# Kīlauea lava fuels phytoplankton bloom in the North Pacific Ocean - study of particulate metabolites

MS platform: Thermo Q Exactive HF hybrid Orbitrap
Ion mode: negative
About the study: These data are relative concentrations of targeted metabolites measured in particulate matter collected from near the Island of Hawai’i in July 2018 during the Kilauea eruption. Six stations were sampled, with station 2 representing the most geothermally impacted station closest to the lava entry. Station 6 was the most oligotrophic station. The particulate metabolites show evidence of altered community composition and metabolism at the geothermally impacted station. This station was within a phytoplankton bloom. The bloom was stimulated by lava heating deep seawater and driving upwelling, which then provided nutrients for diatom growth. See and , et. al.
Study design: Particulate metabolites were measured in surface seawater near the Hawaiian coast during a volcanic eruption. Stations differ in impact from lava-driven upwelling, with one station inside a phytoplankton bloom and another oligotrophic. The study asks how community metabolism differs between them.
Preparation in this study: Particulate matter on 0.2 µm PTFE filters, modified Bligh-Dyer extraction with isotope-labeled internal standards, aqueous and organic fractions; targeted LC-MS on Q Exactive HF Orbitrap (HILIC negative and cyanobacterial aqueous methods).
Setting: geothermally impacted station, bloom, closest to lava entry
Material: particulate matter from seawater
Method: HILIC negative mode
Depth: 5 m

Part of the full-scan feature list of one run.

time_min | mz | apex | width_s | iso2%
11.08 | 94.9559 | 7.4e5 | 50 | -
11.08 | 120.9538 | 3.9e5 | 27 | 45
11.11 | 248.9734 | 2.3e7 | 209 | -
11.11 | 92.9588 | 1.9e6 | 32 | -
11.11 | 124.0064 | 1.9e6 | 13 | -
11.13 | 61.9871 | 1.2e6 | 36 | -
11.14 | 130.8882 | 3.4e7 | 4 | -
11.14 | 128.8911 | 3.1e7 | 4 | -
11.14 | 197.8076 | 2.8e7 | 6 | -
11.14 | 195.8106 | 2.3e7 | 6 | -
11.14 | 132.8854 | 1.4e7 | 4 | -
11.19 | 132.9834 | 1.0e6 | 30 | -
11.19 | 98.9657 | 9.7e5 | 50 | -
11.19 | 128.0315 | 9.6e5 | 15 | -
11.46 | 76.9688 | 1.1e6 | 31 | -
11.50 | 145.0610 | 5.4e5 | 9 | -
11.52 | 78.9177 | 2.0e6 | 42 | -
11.52 | 132.8669 | 8.8e5 | 5 | -
11.52 | 166.0536 | 5.6e5 | 202 | -
11.57 | 94.9795 | 5.0e6 | 110 | -
11.57 | 132.9833 | 9.8e5 | 5 | -
11.58 | 267.0725 | 1.8e6 | 9 | -
11.60 | 132.8669 | 9.9e5 | 6 | -
11.63 | 353.1497 | 3.6e6 | 10 | -
11.63 | 341.1093 | 1.6e6 | 10 | 2
11.63 | 391.1232 | 5.4e5 | 9 | -
11.65 | 389.1265 | 1.5e6 | 10 | -
11.65 | 123.9010 | 8.6e5 | 43 | -
11.65 | 377.0861 | 7.1e5 | 10 | 35
11.65 | 352.1463 | 4.7e5 | 10 | -
11.65 | 60.9830 | 4.4e5 | 17 | -
11.66 | 92.9588 | 1.3e6 | 14 | -
11.69 | 61.9871 | 1.2e6 | 168 | -
11.69 | 76.9688 | 1.0e6 | 30 | -
11.77 | 76.9902 | 8.1e5 | 50 | -
11.79 | 165.0186 | 8.2e5 | 10 | -
11.79 | 60.9829 | 4.3e5 | 6 | -
11.82 | 123.9010 | 7.5e5 | 7 | -
11.82 | 106.0400 | 6.2e5 | 6 | -
11.91 | 132.8669 | 8.4e5 | 18 | -
11.92 | 76.9901 | 7.9e5 | 6 | -
11.94 | 60.9830 | 5.1e5 | 10 | -
11.99 | 115.0026 | 1.6e6 | 10 | -
12.00 | 76.9902 | 8.2e5 | 11 | -
12.00 | 71.0126 | 6.9e5 | 10 | -
12.02 | 174.8891 | 5.0e5 | 9 | -
12.06 | 165.0186 | 1.5e6 | 9 | -
12.06 | 106.0400 | 5.9e5 | 4 | -
12.06 | 60.9831 | 4.2e5 | 5 | -
12.08 | 121.0285 | 5.3e5 | 10 | -
12.09 | 214.0484 | 1.9e6 | 8 | -
12.11 | 132.9834 | 1.4e6 | 32 | -
12.12 | 351.0415 | 1.8e6 | 12 | -
12.20 | 76.9902 | 9.0e5 | 16 | -
12.22 | 60.9830 | 4.7e5 | 10 | -
12.23 | 346.8722 | 9.7e5 | 199 | -
12.23 | 123.9010 | 9.1e5 | 27 | -
12.25 | 188.0560 | 7.1e5 | 10 | -
12.31 | 78.9177 | 2.0e6 | 30 | -
12.31 | 134.8937 | 7.7e5 | 4 | -
12.31 | 106.0400 | 7.1e5 | 6 | -
12.34 | 123.9010 | 9.4e5 | 25 | -
12.35 | 348.8699 | 7.1e5 | 204 | -
12.37 | 146.0450 | 1.8e7 | 7 | 1
12.37 | 128.0343 | 2.7e6 | 7 | -
12.37 | 102.0549 | 2.4e6 | 7 | -
12.37 | 186.0253 | 1.8e6 | 9 | 17
12.37 | 132.8669 | 7.5e5 | 62 | -
12.37 | 203.9916 | 4.5e5 | 7 | -
12.38 | 317.0551 | 5.0e6 | 7 | 4
12.38 | 202.0030 | 4.4e5 | 9 | -
12.38 | 172.9573 | 4.3e5 | 9 | -
12.47 | 389.1265 | 8.8e5 | 10 | -
12.49 | 353.1497 | 3.6e6 | 10 | -
12.49 | 76.9902 | 9.5e5 | 22 | -
12.51 | 352.1464 | 4.3e5 | 11 | -
12.52 | 106.0400 | 2.2e6 | 5 | -
12.52 | 107.0352 | 9.2e5 | 6 | -
12.52 | 83.0239 | 6.2e5 | 4 | -
12.52 | 109.0397 | 5.0e5 | 5 | -
12.60 | 60.9829 | 4.8e5 | 9 | -
12.66 | 132.0293 | 9.2e5 | 7 | -
12.74 | 61.0006 | 5.2e5 | 62 | -
12.77 | 125.8991 | 4.7e5 | 209 | -
12.80 | 78.9177 | 1.6e6 | 29 | -
12.94 | 96.9686 | 1.0e6 | 32 | -
12.94 | 106.0399 | 6.8e5 | 5 | -
12.95 | 60.9829 | 4.9e5 | 23 | -
12.97 | 123.9010 | 1.0e6 | 62 | -
12.97 | 134.9809 | 4.7e5 | 198 | -
12.98 | 132.9834 | 1.6e6 | 138 | -
13.06 | 106.0400 | 1.0e6 | 5 | -
13.06 | 77.0534 | 7.9e5 | 7 | -
13.07 | 121.0434 | 6.8e6 | 8 | 1
13.07 | 117.0183 | 1.9e6 | 7 | -
13.14 | 60.9832 | 5.5e5 | 17 | -
13.14 | 61.0010 | 4.8e5 | 9 | -
13.15 | 78.9177 | 1.3e6 | 42 | -
13.17 | 133.9842 | 4.3e5 | 154 | -
13.27 | 106.0399 | 1.2e6 | 5 | -
13.27 | 145.0134 | 5.1e5 | 7 | -
13.46 | 106.0400 | 6.7e5 | 4 | -
13.46 | 60.9830 | 5.9e5 | 25 | -
13.52 | 106.0399 | 7.3e5 | 4 | -
13.58 | 96.9686 | 7.2e5 | 64 | -
13.67 | 165.0186 | 8.3e5 | 8 | -
13.69 | 102.9876 | 6.6e5 | 174 | -
13.73 | 106.0399 | 4.9e5 | 6 | -
13.92 | 74.9926 | 6.4e6 | 204 | -
13.95 | 114.9352 | 3.9e5 | 35 | -
13.96 | 116.9275 | 5.0e5 | 50 | -
14.04 | 106.0400 | 1.1e6 | 4 | -
14.07 | 90.9702 | 3.4e6 | 203 | -
14.09 | 60.9831 | 5.8e5 | 37 | -
14.09 | 61.0016 | 5.2e5 | 11 | -
14.13 | 190.9744 | 4.5e5 | 121 | -
14.13 | 114.9351 | 3.9e5 | 13 | -
14.26 | 123.9010 | 9.2e5 | 15 | -
14.35 | 75.9934 | 8.9e5 | 203 | -
14.38 | 106.0400 | 9.8e5 | 4 | -
14.38 | 148.9610 | 8.1e5 | 185 | -
14.43 | 339.9046 | 4.8e5 | 131 | -
14.44 | 171.9906 | 1.7e6 | 5 | -
14.44 | 60.9829 | 7.2e5 | 30 | -
14.46 | 61.9960 | 6.1e5 | 586 | -
14.46 | 336.8341 | 4.4e5 | 6 | -
14.47 | 97.9582 | 1.0e7 | 3 | -
14.50 | 332.8378 | 2.3e6 | 24 | -
14.50 | 174.9367 | 1.9e6 | 39 | -
14.50 | 292.8952 | 1.8e6 | 13 | -
14.50 | 510.7997 | 7.8e5 | 17 | -
14.50 | 255.2332 | 5.7e5 | 353 | -
14.52 | 96.9589 | 2.1e9 | 26 | 5
14.52 | 194.9270 | 3.2e8 | 25 | -
14.52 | 97.9583 | 1.7e7 | 12 | -
14.52 | 315.8652 | 8.8e6 | 25 | -
14.52 | 176.9163 | 4.8e6 | 25 | -
14.52 | 532.7692 | 2.5e6 | 25 | -
14.52 | 140.9764 | 1.9e6 | 5 | -
14.52 | 95.9832 | 1.6e6 | 5 | -
14.52 | 317.8609 | 1.3e6 | 24 | -
14.52 | 100.9588 | 9.4e5 | 22 | -
14.52 | 95.9510 | 8.3e5 | 17 | -
14.52 | 111.9462 | 5.2e5 | 8 | -
14.52 | 178.9122 | 5.0e5 | 20 | -
14.52 | 560.8763 | 5.0e5 | 4 | -
14.53 | 330.8423 | 1.4e7 | 25 | -
14.53 | 96.7133 | 2.1e6 | 5 | -
14.55 | 81.9519 | 1.4e6 | 21 | -
14.55 | 227.7308 | 5.7e5 | 7 | -
14.55 | 114.9352 | 5.3e5 | 82 | -
14.55 | 96.9863 | 4.6e5 | 6 | -
14.56 | 314.8648 | 6.2e7 | 25 | -
14.56 | 196.9229 | 3.1e7 | 26 | -
14.56 | 316.8610 | 1.4e7 | 26 | -
14.56 | 196.9307 | 5.5e6 | 25 | -
14.56 | 107.9437 | 7.7e5 | 10 | -
14.56 | 227.7345 | 7.1e5 | 24 | -
14.56 | 198.9270 | 6.1e5 | 18 | -
14.56 | 428.8094 | 4.8e5 | 17 | -
14.58 | 79.9562 | 1.7e7 | 22 | -
14.58 | 548.7465 | 1.1e6 | 23 | -
14.58 | 436.7983 | 4.0e5 | 30 | -
14.59 | 195.9265 | 4.9e6 | 26 | -
14.59 | 96.7136 | 2.0e6 | 9 | -
14.59 | 97.2051 | 2.0e6 | 26 | -
14.59 | 318.8572 | 1.3e6 | 24 | -
14.59 | 96.9942 | 4.8e5 | 15 | -
14.61 | 412.8320 | 1.5e6 | 20 | 45
14.61 | 534.7659 | 1.3e6 | 23 | -
14.61 | 96.8883 | 1.0e6 | 16 | -
14.61 | 550.7431 | 4.3e5 | 24 | -
14.65 | 96.9409 | 1.9e6 | 16 | -
14.65 | 198.9186 | 7.7e5 | 18 | -
14.67 | 334.8350 | 5.2e5 | 20 | -
14.68 | 216.9091 | 1.6e6 | 33 | -
14.68 | 97.0295 | 6.2e5 | 21 | -
14.68 | 97.0091 | 6.1e5 | 26 | -
14.68 | 331.8418 | 4.7e5 | 20 | -
14.68 | 213.0728 | 4.0e5 | 19 | -
14.70 | 533.7698 | 9.2e5 | 23 | -
14.70 | 96.9085 | 6.0e5 | 14 | -
14.71 | 434.8011 | 7.0e5 | 42 | -
14.74 | 97.0472 | 5.0e5 | 14 | -
14.77 | 236.8836 | 7.1e5 | 40 | -
14.77 | 96.9238 | 4.0e5 | 7 | -
14.82 | 96.7135 | 1.3e6 | 8 | -
14.82 | 252.8737 | 4.5e5 | 32 | -
14.86 | 232.8743 | 2.0e6 | 42 | -
14.88 | 96.7135 | 9.9e5 | 5 | -
14.89 | 60.8694 | 4.2e5 | 7 | -
14.89 | 61.1147 | 4.0e5 | 30 | -
14.92 | 216.8966 | 7.6e6 | 43 | 17
14.92 | 138.9368 | 1.1e6 | 35 | -
14.92 | 125.8989 | 4.2e5 | 23 | -
14.94 | 97.0299 | 4.0e5 | 16 | -
14.95 | 137.9399 | 1.2e6 | 39 | -
14.97 | 336.8342 | 5.4e5 | 26 | -
14.98 | 60.9919 | 4.0e8 | 621 | -
15.00 | 164.9343 | 9.4e5 | 33 | -
15.00 | 262.9026 | 6.9e5 | 35 | -
15.00 | 118.9410 | 6.0e5 | 30 | -
15.01 | 106.0399 | 1.8e6 | 7 | -
15.01 | 60.9835 | 5.6e5 | 6 | -
15.04 | 136.9391 | 8.8e6 | 52 | -
15.04 | 123.9011 | 9.6e5 | 102 | -
15.04 | 154.9053 | 6.8e5 | 43 | -
15.06 | 80.9640 | 5.6e5 | 30 | -
15.07 | 62.9961 | 4.1e6 | 247 | -
15.07 | 152.9168 | 2.4e6 | 40 | -
15.07 | 138.9370 | 1.1e6 | 15 | -
15.07 | 256.8770 | 4.7e5 | 17 | -
15.11 | 106.0399 | 1.9e6 | 4 | -
15.11 | 60.0079 | 1.4e6 | 57 | -
15.12 | 213.0782 | 6.4e6 | 619 | -
15.14 | 103.9978 | 5.2e5 | 13 | -
15.17 | 60.8694 | 4.0e5 | 9 | -
15.18 | 60.9830 | 5.8e5 | 24 | -
15.18 | 61.1147 | 4.3e5 | 25 | -
15.20 | 212.0748 | 5.9e7 | 619 | -
15.20 | 214.0706 | 2.8e6 | 619 | -
15.20 | 337.9065 | 1.1e6 | 183 | -
15.21 | 249.9768 | 4.1e5 | 196 | -
15.26 | 132.9833 | 8.3e5 | 8 | -
15.26 | 346.8723 | 5.9e5 | 39 | -
15.41 | 132.9834 | 8.8e5 | 9 | -
15.48 | 106.0399 | 8.2e5 | 7 | -
15.48 | 60.8695 | 3.9e5 | 7 | -
15.52 | 60.9831 | 5.8e5 | 11 | -
15.85 | 98.9548 | 1.1e6 | 20 | -
15.85 | 106.0400 | 1.0e6 | 8 | -
15.85 | 107.0352 | 5.4e5 | 7 | -
15.85 | 60.9829 | 5.3e5 | 17 | -
15.94 | 240.8709 | 2.1e6 | 12 | -
15.94 | 234.8721 | 1.3e6 | 11 | -
15.94 | 236.8705 | 7.7e5 | 11 | -
15.96 | 238.8701 | 1.4e6 | 12 | -
15.96 | 237.8712 | 1.3e6 | 11 | -
15.96 | 242.8730 | 7.8e5 | 12 | -
15.96 | 162.8927 | 7.5e5 | 9 | -
15.97 | 239.8714 | 7.9e5 | 12 | -
15.97 | 160.8919 | 5.2e5 | 10 | -
15.97 | 159.8931 | 5.0e5 | 10 | -
16.02 | 60.8694 | 4.2e5 | 7 | -
16.08 | 76.9902 | 9.6e5 | 270 | -
16.25 | 94.9795 | 1.7e6 | 131 | -
16.34 | 60.9830 | 5.6e5 | 20 | -
16.37 | 61.1147 | 4.6e5 | 36 | -
16.37 | 60.8694 | 4.3e5 | 10 | -
16.41 | 134.9809 | 4.6e5 | 34 | -
16.42 | 132.9834 | 1.2e6 | 74 | -
16.58 | 60.9827 | 4.8e5 | 4 | -
16.59 | 60.8694 | 4.0e5 | 17 | -
16.61 | 106.0400 | 1.4e6 | 4 | -
16.61 | 107.0352 | 6.8e5 | 4 | -
16.64 | 116.9275 | 4.4e6 | 62 | -
16.65 | 60.9828 | 5.3e5 | 13 | -
16.69 | 117.9276 | 5.6e5 | 61 | -
16.69 | 134.9809 | 4.0e5 | 31 | -
16.70 | 132.9833 | 1.3e6 | 6 | -
16.70 | 194.9054 | 7.3e5 | 64 | -
16.89 | 106.0400 | 6.3e5 | 4 | -
16.92 | 132.9833 | 1.2e6 | 10 | -
17.04 | 60.8695 | 4.2e5 | 8 | -
17.11 | 106.0400 | 5.8e5 | 6 | -
17.11 | 60.9830 | 5.2e5 | 13 | -
17.12 | 132.9834 | 1.3e6 | 18 | -
17.26 | 106.0400 | 7.4e5 | 6 | -
17.32 | 60.8696 | 4.0e5 | 8 | -
17.32 | 61.1147 | 4.0e5 | 36 | -
17.35 | 99.9246 | 4.8e5 | 15 | -
17.35 | 114.9330 | 3.9e5 | 15 | -
17.37 | 116.9275 | 7.8e6 | 14 | -
17.37 | 156.0117 | 5.7e6 | 620 | -
17.37 | 117.9276 | 8.6e5 | 6 | -
17.39 | 106.0400 | 1.2e6 | 4 | -
17.39 | 194.9054 | 9.9e5 | 16 | -
17.39 | 107.0352 | 5.3e5 | 6 | -
17.39 | 134.8937 | 4.0e5 | 12 | -
17.40 | 62.9961 | 4.0e6 | 173 | -
17.40 | 60.9830 | 6.2e5 | 14 | -
17.51 | 106.0400 | 1.6e6 | 4 | -
17.51 | 83.0239 | 4.6e5 | 4 | -
17.51 | 107.0352 | 4.5e5 | 13 | -
17.51 | 109.0396 | 3.9e5 | 5 | -
17.59 | 60.9833 | 5.5e5 | 6 | -
17.65 | 60.9828 | 5.9e5 | 4 | -
17.68 | 106.0400 | 8.4e5 | 6 | -
17.68 | 112.9362 | 7.4e5 | 10 | -
17.79 | 60.8694 | 4.2e5 | 9 | -
17.79 | 61.1146 | 4.2e5 | 5 | -
17.83 | 60.9831 | 6.4e5 | 11 | -
17.85 | 114.9352 | 4.0e5 | 50 | -
17.89 | 132.9834 | 1.5e6 | 122 | -
18.11 | 106.0399 | 1.4e6 | 7 | -
18.11 | 107.0352 | 6.3e5 | 10 | -
18.11 | 60.9828 | 6.2e5 | 9 | -
18.11 | 109.0396 | 4.3e5 | 11 | -
18.16 | 94.9795 | 1.4e6 | 18 | -
18.17 | 157.0150 | 4.3e5 | 415 | -
18.20 | 60.9829 | 5.5e5 | 10 | -
18.22 | 106.0400 | 9.7e5 | 6 | -
18.28 | 190.9744 | 4.9e5 | 285 | -
18.36 | 96.9590 | 1.2e6 | 62 | -
18.42 | 94.9794 | 1.4e6 | 5 | -
18.53 | 94.9795 | 1.4e6 | 48 | -
18.57 | 61.0013 | 4.4e5 | 14 | -
18.87 | 106.0400 | 1.5e6 | 6 | -
18.87 | 107.0352 | 6.1e5 | 6 | -
18.87 | 109.0396 | 3.9e5 | 7 | -
18.91 | 238.8917 | 1.0e6 | 10 | -
19.00 | 60.8693 | 3.9e5 | 4 | -
19.02 | 61.1146 | 4.1e5 | 19 | -
19.02 | 226.0542 | 4.0e5 | 418 | -
19.07 | 114.9351 | 4.0e5 | 15 | -
19.10 | 60.9830 | 6.2e5 | 37 | -
19.11 | 102.9876 | 8.1e5 | 253 | -
19.13 | 123.9010 | 7.5e5 | 183 | -
19.20 | 116.9275 | 7.9e5 | 16 | -
19.34 | 116.9275 | 8.1e5 | 29 | -
19.36 | 83.0239 | 6.4e5 | 8 | -
19.37 | 106.0399 | 1.8e6 | 8 | -
19.37 | 107.0352 | 7.7e5 | 8 | -
19.37 | 109.0396 | 6.0e5 | 8 | -
19.37 | 134.9809 | 4.6e5 | 157 | -
19.39 | 60.9830 | 6.0e5 | 16 | -
19.47 | 109.0397 | 4.4e5 | 4 | -
19.62 | 132.9834 | 1.5e6 | 33 | -
19.62 | 61.0011 | 4.8e5 | 9 | -
19.71 | 148.9610 | 1.0e6 | 330 | -
19.79 | 61.1146 | 4.1e5 | 25 | -
19.81 | 94.9795 | 1.4e6 | 41 | -
19.81 | 109.0396 | 5.3e5 | 9 | -
19.85 | 116.9275 | 7.5e5 | 103 | -
19.90 | 60.9830 | 7.0e5 | 22 | -
19.91 | 61.1146 | 4.2e5 | 8 | -
19.93 | 134.9809 | 4.6e5 | 108 | -
19.94 | 106.0399 | 2.1e6 | 6 | -
19.94 | 107.0352 | 1.1e6 | 4 | -
19.94 | 109.0396 | 8.4e5 | 4 | -
19.94 | 83.0239 | 7.0e5 | 6 | -
19.94 | 145.0511 | 4.5e5 | 6 | -
20.01 | 114.9352 | 3.9e5 | 9 | -
20.05 | 132.9834 | 1.5e6 | 82 | -
20.08 | 60.9830 | 6.2e5 | 9 | -
20.11 | 61.1146 | 3.9e5 | 12 | -
20.13 | 106.0400 | 2.1e6 | 4 | -
20.13 | 109.0397 | 8.5e5 | 5 | -
20.13 | 107.0353 | 8.2e5 | 4 | -
20.13 | 83.0239 | 7.7e5 | 5 | -
20.13 | 61.0010 | 5.6e5 | 17 | -
20.17 | 133.9842 | 4.3e5 | 343 | -
20.21 | 60.9830 | 7.0e5 | 7 | -
20.22 | 94.9795 | 1.3e6 | 95 | -
20.27 | 137.9396 | 4.1e5 | 135 | -
20.31 | 106.0399 | 1.4e6 | 6 | -
20.31 | 107.0352 | 5.7e5 | 18 | -
20.31 | 109.0397 | 5.2e5 | 13 | -
20.39 | 102.9876 | 9.0e5 | 49 | -
20.39 | 60.9830 | 6.1e5 | 11 | -
20.42 | 106.0400 | 9.9e5 | 5 | -
20.48 | 60.9828 | 5.7e5 | 6 | -
20.48 | 114.9352 | 4.1e5 | 18 | -
20.53 | 76.9902 | 1.0e6 | 113 | -
20.57 | 60.9829 | 5.9e5 | 10 | -
20.64 | 102.9876 | 9.1e5 | 31 | -
20.64 | 107.0352 | 5.7e5 | 10 | -
20.71 | 106.0400 | 1.3e6 | 8 | -
20.73 | 109.0397 | 4.9e5 | 7 | -
20.85 | 114.9352 | 4.1e5 | 9 | -
20.88 | 106.0400 | 1.7e6 | 6 | -
20.88 | 107.0352 | 5.7e5 | 6 | -
20.96 | 60.9831 | 6.3e5 | 11 | -
20.99 | 61.1146 | 4.5e5 | 12 | -
21.01 | 74.9926 | 6.5e6 | 385 | -
21.01 | 60.8694 | 4.1e5 | 7 | -
21.01 | 206.9521 | 4.0e5 | 277 | -
21.04 | 123.9011 | 7.4e5 | 33 | -
21.08 | 60.8694 | 4.1e5 | 13 | -
21.19 | 75.9934 | 9.4e5 | 385 | -
21.21 | 106.0400 | 1.6e6 | 9 | -
21.21 | 107.0352 | 7.4e5 | 4 | -
21.24 | 132.9834 | 1.5e6 | 14 | -
21.25 | 62.9961 | 4.3e6 | 200 | -
21.25 | 60.9829 | 6.3e5 | 18 | -
21.27 | 90.9702 | 4.7e6 | 384 | -
21.27 | 148.9610 | 9.4e5 | 34 | -
21.27 | 61.0006 | 7.3e5 | 67 | -
21.41 | 109.0396 | 7.9e5 | 4 | -
21.44 | 60.8694 | 4.3e5 | 7 | -
21.44 | 61.1146 | 4.2e5 | 6 | -
21.48 | 132.9833 | 1.3e6 | 6 | -
21.50 | 135.9441 | 1.2e6 | 12 | -
21.50 | 137.9396 | 4.9e5 | 8 | -
21.53 | 106.0399 | 4.5e7 | 4 | -
21.53 | 83.0239 | 2.8e7 | 3 | -
21.53 | 107.0352 | 1.9e7 | 4 | -
21.53 | 68.0130 | 1.8e7 | 3 | -
21.53 | 109.0396 | 1.5e7 | 3 | -
21.53 | 65.0133 | 1.4e7 | 3 | -
